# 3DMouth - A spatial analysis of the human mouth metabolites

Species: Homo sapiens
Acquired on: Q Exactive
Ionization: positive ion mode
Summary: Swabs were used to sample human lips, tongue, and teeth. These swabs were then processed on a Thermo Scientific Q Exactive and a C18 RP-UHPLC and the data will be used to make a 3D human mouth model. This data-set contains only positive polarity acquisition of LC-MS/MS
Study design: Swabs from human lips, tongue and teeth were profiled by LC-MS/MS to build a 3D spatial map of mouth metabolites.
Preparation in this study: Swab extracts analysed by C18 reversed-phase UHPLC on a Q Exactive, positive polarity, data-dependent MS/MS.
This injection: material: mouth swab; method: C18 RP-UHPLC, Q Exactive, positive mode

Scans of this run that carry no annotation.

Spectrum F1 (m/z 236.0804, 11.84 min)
Major [over 20%]: 169.9329,201.9226,203.9383,213.9226,236.0802
Moderate [5 to 20%]: 155.0701,163.0300,183.9123,185.9279,214.0891,214.9267,219.9332,231.9331
Minor [up to 5%]: 84.9612,111.0459,173.0827,181.0409,181.0647,193.1001,213.8945,217.1105

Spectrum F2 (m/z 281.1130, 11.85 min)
Major [over 20%]: 89.0612,107.0706,193.1003,219.0765,237.0871
Moderate [5 to 20%]: 147.0573,175.0524,220.0833,231.9033,253.8849
Minor [up to 5%]: 87.0455,121.0773,184.1873,194.1038,197.8932,213.8887,226.8960,229.2529,236.8805,238.0923,241.8854,259.8970

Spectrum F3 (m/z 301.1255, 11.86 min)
Major [over 20%]: 251.8853,301.1254
Moderate [5 to 20%]: 224.9022,254.8528,267.8991
Minor [up to 5%]: 155.0731,206.8886,269.8553,277.8672,281.1423

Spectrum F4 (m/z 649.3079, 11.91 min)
Major [over 20%]: 155.0701,217.1103
Moderate [5 to 20%]: 83.0503,97.0233,154.9960,160.8152,173.0817,179.1975,224.1353,236.9239,286.2556,338.1331,374.1843,436.1436,622.7503

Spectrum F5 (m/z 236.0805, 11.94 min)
Major [over 20%]: 169.9328,201.9229,213.9226,236.0803
Moderate [5 to 20%]: 155.0703,163.0300,173.0809,183.9121,185.9281,203.9385,214.0855,214.9237,219.9333,231.9333
Minor [up to 5%]: 111.0457,129.0562,172.0595,177.0569,181.0404,181.0649,193.0999,213.8936

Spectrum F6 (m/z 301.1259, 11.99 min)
Major [over 20%]: 301.1256
Moderate [5 to 20%]: 224.9005,251.8892,254.8513,256.8524
Minor [up to 5%]: 206.8898,256.8885,267.7103,268.8547
